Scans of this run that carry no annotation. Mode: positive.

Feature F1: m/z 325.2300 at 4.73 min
MINOR:
279.192 / 251.125 / 221.151 / 193.083
INTERMEDIATE:
233.151 / 211.130 / 209.114 / 151.073
DOMINANT:
325.234 / 255.156 / 165.088

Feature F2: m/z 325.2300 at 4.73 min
MINOR:
279.325 / 251.143 / 209.095 / 193.172
INTERMEDIATE:
307.374 / 293.290 / 255.973 / 211.208
DOMINANT:
255.251

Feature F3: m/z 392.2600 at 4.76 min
MINOR:
340.257 / 329.914 / 251.884 / 239.240 / 222.248 / 215.265 / 207.986 / 181.202 / 177.217 / 171.193 / 169.140 / 155.199 / 151.198 / 143.189 / 125.166 / 101.112 / 93.089
INTERMEDIATE:
383.858 / 375.356 / 360.294 / 357.394 / 347.324 / 318.140 / 221.148 / 157.121 / 153.199 / 141.121 / 123.076 / 115.151 / 113.115 / 111.062 / 97.132 / 95.123
DOMINANT:
374.305 / 329.216 / 311.342

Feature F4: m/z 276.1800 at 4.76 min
MINOR:
231.233 / 213.204 / 171.192 / 131.090
DOMINANT:
259.258

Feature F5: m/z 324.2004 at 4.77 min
MINOR:
194.851 / 182.224 / 152.154 / 126.861 / 117.064 / 110.039 / 106.957 / 106.918
DOMINANT:
306.254

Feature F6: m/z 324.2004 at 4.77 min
MINOR:
305.683 / 278.177
INTERMEDIATE:
307.283 / 279.317
DOMINANT:
306.327

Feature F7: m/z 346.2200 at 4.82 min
MINOR:
311.279 / 302.312 / 269.046 / 255.245 / 243.304 / 241.299 / 225.266 / 213.269 / 198.118 / 167.098 / 165.171 / 137.089 / 125.039 / 113.116
INTERMEDIATE:
329.262 / 328.320 / 272.308 / 249.239
DOMINANT:
301.304 / 283.214

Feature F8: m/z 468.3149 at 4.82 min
INTERMEDIATE:
416.728 / 401.257 / 347.112 / 319.118 / 293.141 / 255.021 / 246.075 / 230.768 / 184.073 / 163.110 / 162.891 / 148.090 / 141.091 / 125.061 / 118.143 / 115.075 / 101.060
DOMINANT:
123.080 / 99.044 / 97.065

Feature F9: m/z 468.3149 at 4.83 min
MINOR:
460.082 / 433.472 / 424.391 / 406.098 / 403.911 / 392.426 / 381.380 / 380.343 / 371.376 / 366.438 / 365.447 / 354.395 / 349.163 / 336.123 / 328.116 / 298.292 / 265.225 / 259.176 / 184.234 / 165.144 / 159.172 / 139.177 / 109.092
INTERMEDIATE:
459.474 / 451.417 / 410.393 / 404.704 / 394.350 / 369.414 / 157.085 / 155.191 / 123.080
DOMINANT:
450.412 / 423.294 / 405.357 / 387.231

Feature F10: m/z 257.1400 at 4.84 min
MINOR:
225.227 / 223.207 / 221.181 / 215.219 / 198.256 / 193.245 / 167.116 / 153.165
INTERMEDIATE:
211.154 / 201.254 / 197.213 / 169.157 / 155.177 / 139.107 / 99.116
DOMINANT:
240.235 / 239.150

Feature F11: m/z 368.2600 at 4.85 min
MINOR:
360.341 / 333.285 / 332.202 / 324.262 / 312.295 / 311.316 / 310.366 / 297.072 / 294.231 / 255.296 / 252.257 / 237.241 / 229.261 / 215.260 / 173.187 / 163.198 / 157.172 / 141.092 / 135.161 / 125.147 / 97.053
INTERMEDIATE:
336.333 / 289.257 / 287.220 / 271.240 / 253.273 / 247.174 / 123.124 / 113.141 / 101.091 / 99.057
DOMINANT:
350.323 / 323.297 / 305.244

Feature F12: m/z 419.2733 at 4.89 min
MINOR:
390.019 / 385.382 / 376.408 / 373.193 / 361.335 / 360.282 / 343.409 / 329.229 / 315.698 / 309.283 / 299.168 / 294.281 / 293.224 / 282.008 / 267.286 / 257.325 / 243.214 / 227.080 / 209.228 / 137.102 / 127.056 / 124.091
INTERMEDIATE:
401.418 / 389.295 / 387.415 / 374.342 / 356.325 / 345.228 / 338.355 / 313.350 / 287.210 / 255.266 / 197.247 / 169.084 / 123.160
DOMINANT:
271.224

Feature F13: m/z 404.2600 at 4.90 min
MINOR:
369.280 / 345.425 / 329.198 / 301.264 / 283.338 / 272.214 / 271.157 / 267.255 / 256.283 / 255.191 / 241.201 / 223.269 / 213.120 / 211.040 / 197.207 / 195.145 / 183.181 / 177.228 / 169.192 / 165.156 / 157.079 / 155.188 / 153.078 / 139.096 / 137.071 / 113.038 / 97.113
INTERMEDIATE:
387.291 / 386.345 / 359.315 / 346.311 / 330.277 / 323.175 / 307.272 / 123.083
DOMINANT:
341.230

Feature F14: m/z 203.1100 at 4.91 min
MINOR:
184.222 / 171.134 / 169.149 / 147.123 / 133.047 / 121.129 / 110.974
INTERMEDIATE:
186.163 / 161.963 / 161.148 / 159.191 / 157.190 / 145.149 / 143.093
DOMINANT:
185.203

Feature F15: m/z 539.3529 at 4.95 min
MINOR:
507.495 / 411.504 / 409.346 / 215.888 / 157.053
INTERMEDIATE:
522.311 / 521.514 / 506.354 / 481.374 / 427.297 / 181.234 / 123.058
DOMINANT:
463.358 / 445.331 / 215.093

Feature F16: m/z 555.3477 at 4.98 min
MINOR:
536.482 / 511.458 / 509.602 / 498.348 / 494.652 / 492.556 / 491.525 / 477.664 / 467.473 / 463.264 / 445.543 / 441.355 / 411.418 / 369.306 / 367.394 / 341.313 / 255.303 / 251.304 / 231.265 / 197.120 / 195.155 / 179.113 / 155.085
INTERMEDIATE:
547.169 / 538.586 / 523.447 / 495.499 / 481.559 / 461.423 / 443.276 / 427.473 / 215.158 / 157.169
DOMINANT:
537.502 / 497.407 / 479.432

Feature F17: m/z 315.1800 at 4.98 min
MINOR:
209.114 / 207.099
INTERMEDIATE:
239.125 / 177.088
DOMINANT:
163.073

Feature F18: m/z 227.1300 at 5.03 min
MINOR:
195.192 / 153.167 / 127.098 / 113.052
INTERMEDIATE:
191.189 / 185.175 / 169.140 / 167.103
DOMINANT:
209.226

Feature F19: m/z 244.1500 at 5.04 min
MINOR:
227.797 / 185.161 / 169.122 / 167.821 / 144.140 / 139.090 / 123.071
INTERMEDIATE:
209.162 / 199.169 / 184.207
DOMINANT:
227.157 / 167.098

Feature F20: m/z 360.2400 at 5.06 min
MINOR:
328.247 / 300.186 / 271.330 / 270.335 / 269.268 / 261.275 / 257.104 / 225.200 / 197.176 / 183.133 / 179.219 / 173.152 / 157.176 / 137.126 / 127.097 / 123.118 / 121.128 / 113.136 / 99.086 / 97.005
INTERMEDIATE:
343.307 / 342.398 / 325.216 / 314.662 / 279.277 / 247.167 / 239.261 / 181.230 / 125.059
DOMINANT:
315.291 / 297.245

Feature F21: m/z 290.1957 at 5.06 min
INTERMEDIATE:
274.189 / 267.122 / 245.190 / 245.153 / 233.117 / 215.144 / 213.126 / 193.085 / 175.112 / 157.102 / 151.962 / 149.096 / 149.059 / 143.945 / 137.095 / 111.080 / 106.919
DOMINANT:
273.179 / 259.164 / 249.150 / 233.154 / 231.138 / 163.112 / 123.080

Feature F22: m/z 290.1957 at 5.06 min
MINOR:
272.309 / 263.211 / 235.250 / 219.264 / 215.225 / 169.207 / 163.116 / 151.184 / 128.099
INTERMEDIATE:
274.301 / 259.302 / 246.279 / 231.202 / 228.286 / 227.195
DOMINANT:
273.318

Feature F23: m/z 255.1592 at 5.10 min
MINOR:
227.258 / 223.231 / 222.231 / 199.214 / 197.244 / 196.133 / 181.151 / 156.182 / 155.170 / 140.130 / 137.036 / 113.133
INTERMEDIATE:
238.214 / 236.252 / 219.203 / 209.204 / 195.196 / 138.156 / 123.163
DOMINANT:
237.238

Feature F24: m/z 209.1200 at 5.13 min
MINOR:
192.000 / 177.085 / 173.215 / 153.139 / 149.144 / 139.053 / 133.164 / 123.092
INTERMEDIATE:
167.174 / 163.160 / 135.130 / 113.041
DOMINANT:
191.177

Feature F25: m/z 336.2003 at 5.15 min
MINOR:
322.702 / 273.750 / 245.199 / 210.262 / 183.045 / 181.168 / 171.151 / 153.191 / 139.030 / 138.067 / 136.044 / 115.122 / 113.096
INTERMEDIATE:
319.263 / 301.376 / 273.080
DOMINANT:
318.365

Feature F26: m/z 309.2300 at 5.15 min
MINOR:
277.141 / 263.163 / 251.165 / 231.135 / 193.122 / 179.105 / 167.105 / 165.090 / 151.075 / 139.076 / 123.117 / 115.075 / 113.060 / 111.043 / 109.065 / 99.080 / 97.065 / 95.086
INTERMEDIATE:
291.158 / 251.126 / 249.148 / 175.133 / 137.096 / 123.080
DOMINANT:
117.091

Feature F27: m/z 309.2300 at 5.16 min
MINOR:
292.269 / 273.299 / 176.095
INTERMEDIATE:
291.333 / 251.317 / 233.219 / 193.211
DOMINANT:
175.219

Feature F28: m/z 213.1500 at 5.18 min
MINOR:
196.192 / 177.190 / 170.936 / 149.123 / 139.152 / 137.081 / 111.113
INTERMEDIATE:
185.852 / 167.200 / 155.116 / 153.186 / 138.150
DOMINANT:
195.207 / 185.179

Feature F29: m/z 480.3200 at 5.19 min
MINOR:
464.819 / 438.896 / 429.505 / 427.123 / 367.784 / 276.760 / 227.259 / 205.210 / 155.142
INTERMEDIATE:
471.370 / 463.391 / 448.492 / 444.784 / 435.434 / 422.459 / 416.662 / 406.427 / 383.391 / 325.201 / 166.959 / 125.136 / 113.068 / 111.097
DOMINANT:
462.408 / 417.421 / 399.397 / 365.401

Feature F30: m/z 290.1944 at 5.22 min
MINOR:
171.982 / 123.110
INTERMEDIATE:
273.250 / 255.123 / 227.056 / 209.255 / 169.183
DOMINANT:
171.197

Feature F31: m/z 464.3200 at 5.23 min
MINOR:
445.801 / 433.306 / 432.439 / 429.466 / 428.821 / 418.208 / 390.369 / 367.211 / 351.424 / 341.300 / 309.322 / 237.301 / 225.248 / 215.271 / 211.221 / 195.193 / 183.195 / 181.030 / 165.149 / 157.149 / 155.161 / 153.173 / 139.184 / 137.138 / 111.147 / 99.127
INTERMEDIATE:
447.340 / 446.455 / 419.335 / 406.401 / 333.372 / 251.232 / 213.201 / 169.120
DOMINANT:
401.260 / 383.253

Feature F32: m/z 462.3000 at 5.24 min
MINOR:
430.456 / 365.316 / 313.330 / 263.302 / 241.012 / 229.059 / 223.267 / 215.263 / 195.250 / 181.157 / 167.180 / 165.178 / 155.135
INTERMEDIATE:
444.409 / 427.313 / 419.394 / 388.390 / 359.316 / 341.344 / 332.356 / 330.308 / 314.259 / 281.301 / 267.254 / 256.320 / 255.233 / 179.145 / 169.145 / 137.120 / 123.157 / 113.089 / 111.124
DOMINANT:
445.336 / 417.268 / 399.308 / 381.277

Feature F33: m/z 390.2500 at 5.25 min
MINOR:
371.767 / 358.389 / 344.409 / 255.189 / 249.263 / 204.212 / 181.189 / 177.212 / 171.170 / 157.166 / 153.172 / 149.001 / 139.163 / 137.095
INTERMEDIATE:
360.376 / 355.398 / 330.356 / 316.375 / 309.327 / 293.291 / 209.210 / 169.163 / 155.119 / 123.081 / 113.086
DOMINANT:
373.327 / 372.443 / 345.361 / 327.281

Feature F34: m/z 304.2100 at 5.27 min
MINOR:
294.796 / 268.275 / 246.228 / 239.870 / 222.170 / 216.204 / 208.154 / 196.939 / 192.162 / 185.115 / 183.170 / 167.110 / 157.162 / 145.118 / 141.155 / 136.039 / 115.132 / 109.132 / 99.000
INTERMEDIATE:
272.300 / 257.269 / 241.282 / 182.188 / 113.113
DOMINANT:
287.269 / 286.241 / 259.306

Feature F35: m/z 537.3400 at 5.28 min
MINOR:
342.018 / 341.017 / 239.095 / 224.063 / 222.084 / 221.083 / 195.102 / 168.055 / 123.080 / 97.065
INTERMEDIATE:
504.106 / 415.035 / 360.029 / 359.028 / 345.977 / 344.975 / 223.064 / 167.055 / 150.044
DOMINANT:
416.036 / 300.062 / 299.061 / 282.051 / 281.051 / 149.045

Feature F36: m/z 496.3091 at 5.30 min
MINOR:
437.245 / 423.230 / 409.218 / 404.762 / 365.194 / 347.112 / 337.195 / 321.799 / 321.133 / 300.104 / 267.883 / 262.716 / 251.124 / 227.125 / 210.007 / 209.113 / 195.035 / 193.898 / 181.084 / 160.814 / 135.979 / 106.917 / 99.045 / 97.065 / 90.927
INTERMEDIATE:
283.151 / 207.098 / 177.088 / 165.088
DOMINANT:
239.125 / 195.098 / 163.072

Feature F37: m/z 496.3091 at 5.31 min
MINOR:
480.453 / 441.485 / 438.458 / 434.395 / 433.427 / 419.837 / 385.376 / 339.379 / 329.386 / 309.290 / 289.247 / 267.290 / 251.161 / 237.209 / 227.130 / 215.188 / 213.273 / 211.262 / 181.165 / 177.165 / 165.192 / 139.063
INTERMEDIATE:
479.394 / 465.393 / 437.501 / 423.472 / 409.480 / 403.262 / 365.406 / 315.311 / 283.292 / 239.186 / 195.120
DOMINANT:
439.396 / 421.337 / 271.242

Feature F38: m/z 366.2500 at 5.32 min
MINOR:
350.247 / 337.140 / 336.164 / 335.327 / 320.334 / 309.339 / 291.696 / 290.313 / 266.332 / 238.237 / 236.255 / 215.234 / 195.236 / 194.152 / 185.227 / 157.203 / 155.045
INTERMEDIATE:
349.366 / 347.706 / 321.325 / 303.364 / 287.069 / 285.201 / 123.153 / 101.118 / 99.098
DOMINANT:
348.381

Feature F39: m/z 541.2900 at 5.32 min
MINOR:
315.177 / 283.151 / 241.140 / 209.114
INTERMEDIATE:
541.295 / 271.151 / 207.099 / 163.073
DOMINANT:
239.125 / 195.099

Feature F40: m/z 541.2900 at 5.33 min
MINOR:
523.432 / 477.424 / 465.446 / 195.165
INTERMEDIATE:
315.231 / 271.241 / 239.191
DOMINANT:
509.384

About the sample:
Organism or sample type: Homo sapiens
Acquired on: LTQ Orbitrap Velos
Study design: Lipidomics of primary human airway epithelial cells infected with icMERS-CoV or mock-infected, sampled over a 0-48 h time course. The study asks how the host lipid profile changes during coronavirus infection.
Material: primary human airway epithelial cells
Method: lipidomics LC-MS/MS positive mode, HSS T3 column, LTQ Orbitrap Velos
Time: 0 h
Treatment: mock infection
Project: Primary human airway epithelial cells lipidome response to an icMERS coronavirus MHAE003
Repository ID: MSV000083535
